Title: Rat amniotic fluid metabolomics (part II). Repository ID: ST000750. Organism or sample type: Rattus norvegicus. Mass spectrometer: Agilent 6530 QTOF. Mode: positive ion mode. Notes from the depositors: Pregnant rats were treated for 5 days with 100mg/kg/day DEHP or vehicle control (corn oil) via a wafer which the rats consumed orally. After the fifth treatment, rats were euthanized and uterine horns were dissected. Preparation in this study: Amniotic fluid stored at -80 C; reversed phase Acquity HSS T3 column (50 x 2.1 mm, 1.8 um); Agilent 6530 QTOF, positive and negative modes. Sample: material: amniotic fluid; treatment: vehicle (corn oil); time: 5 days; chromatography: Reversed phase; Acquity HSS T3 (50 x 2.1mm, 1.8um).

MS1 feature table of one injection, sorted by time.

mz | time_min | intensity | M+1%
474.741 | 24.28 | 2.3e3 | -
835.026 | 24.28 | 2.3e3 | 60
896.535 | 24.29 | 8.4e3 | 59
886.504 | 24.29 | 7.1e3 | 62
378.772 | 24.29 | 4.1e3 | 46
487.738 | 24.29 | 2.9e3 | 58
717.590 | 24.29 | 9.6e3 | 51
378.272 | 24.29 | 9.3e3 | 39
185.107 | 24.29 | 4.5e3 | -
367.335 | 24.29 | 4.1e3 | 33
816.539 | 24.30 | 6.0e3 | 69
146.958 | 24.30 | 2.7e3 | -
823.027 | 24.30 | 2.2e3 | -
779.538 | 24.31 | 4.1e3 | 97
763.528 | 24.31 | 2.1e3 | -
872.538 | 24.32 | 1.3e4 | 51
862.508 | 24.32 | 9.8e3 | 56
813.541 | 24.32 | 4.5e3 | 82
874.499 | 24.32 | 4.3e3 | 56
389.739 | 24.32 | 3.7e3 | 47
876.475 | 24.32 | 3.3e3 | 55
776.538 | 24.33 | 3.5e3 | 93
470.729 | 24.33 | 2.8e3 | 56
865.513 | 24.33 | 2.8e3 | -
762.510 | 24.33 | 2.8e3 | -
432.260 | 24.33 | 2.4e3 | -
476.306 | 24.33 | 2.4e3 | -
741.535 | 24.33 | 2.2e3 | -
810.531 | 24.34 | 1.0e4 | 96
419.749 | 24.34 | 1.0e4 | 55
884.497 | 24.34 | 7.4e3 | 55
475.741 | 24.34 | 7.4e3 | 49
420.748 | 24.34 | 5.6e3 | 45
781.027 | 24.34 | 3.2e3 | -
343.196 | 24.34 | 3.2e3 | -
820.524 | 24.34 | 3.2e3 | 54
831.018 | 24.34 | 2.9e3 | -
562.685 | 24.34 | 2.7e3 | 146
853.513 | 24.34 | 2.2e3 | 102
823.870 | 24.34 | 2.2e3 | 80
402.773 | 24.34 | 2.1e3 | -
361.168 | 24.34 | 9.6e3 | 29
835.532 | 24.34 | 8.3e3 | 103
462.741 | 24.34 | 6.0e3 | -
412.761 | 24.34 | 4.5e3 | 44
856.510 | 24.34 | 4.4e3 | 71
463.249 | 24.34 | 3.2e3 | -
831.029 | 24.34 | 2.9e3 | -
418.748 | 24.34 | 2.9e3 | -
823.196 | 24.34 | 2.3e3 | 76
794.552 | 24.34 | 2.2e3 | -
823.535 | 24.35 | 6.2e3 | 78
802.874 | 24.35 | 3.6e3 | 88
867.015 | 24.35 | 3.2e3 | 50
770.533 | 24.35 | 3.0e3 | 80
804.040 | 24.35 | 2.3e3 | -
742.536 | 24.37 | 1.0e4 | 51
720.553 | 24.37 | 1.0e4 | 44
379.755 | 24.37 | 6.4e3 | 46
591.263 | 24.37 | 5.7e3 | 40
560.501 | 24.38 | 1.1e4 | 40
792.549 | 24.38 | 1.1e4 | 97
798.529 | 24.38 | 5.2e3 | 93
818.535 | 24.38 | 2.1e3 | 97
855.021 | 24.38 | 2.1e3 | -
750.585 | 24.39 | 5.9e3 | 58
538.517 | 24.39 | 2.7e3 | -
385.282 | 24.39 | 2.6e3 | -
777.541 | 24.39 | 1.3e4 | 94
854.563 | 24.39 | 1.1e4 | 56
422.287 | 24.39 | 7.2e3 | 62
407.749 | 24.39 | 7.0e3 | 49
339.167 | 24.39 | 3.4e3 | -
408.748 | 24.39 | 3.3e3 | 56
801.059 | 24.39 | 2.6e3 | -
400.759 | 24.39 | 2.5e3 | -
834.539 | 24.39 | 2.1e3 | -
827.604 | 24.40 | 1.0e4 | -
828.591 | 24.40 | 6.6e3 | -
860.497 | 24.40 | 6.5e3 | 63
337.169 | 24.40 | 6.3e3 | -
786.531 | 24.40 | 4.8e3 | 84
435.770 | 24.40 | 4.4e3 | 60
450.743 | 24.40 | 4.0e3 | -
787.526 | 24.40 | 3.7e3 | 67
577.285 | 24.40 | 2.6e3 | -
796.530 | 24.40 | 2.3e3 | -
834.546 | 24.40 | 2.2e3 | -
833.021 | 24.40 | 2.2e3 | -
842.524 | 24.41 | 9.3e3 | 62
463.741 | 24.41 | 5.2e3 | 59
850.508 | 24.41 | 3.9e3 | -
400.762 | 24.41 | 2.9e3 | -
841.516 | 24.41 | 2.8e3 | -
339.172 | 24.41 | 2.7e3 | -
848.538 | 24.42 | 1.3e4 | 58
838.512 | 24.42 | 1.0e4 | 51
852.483 | 24.42 | 2.9e3 | -
319.197 | 24.42 | 2.5e3 | -
873.549 | 24.43 | 2.2e3 | -
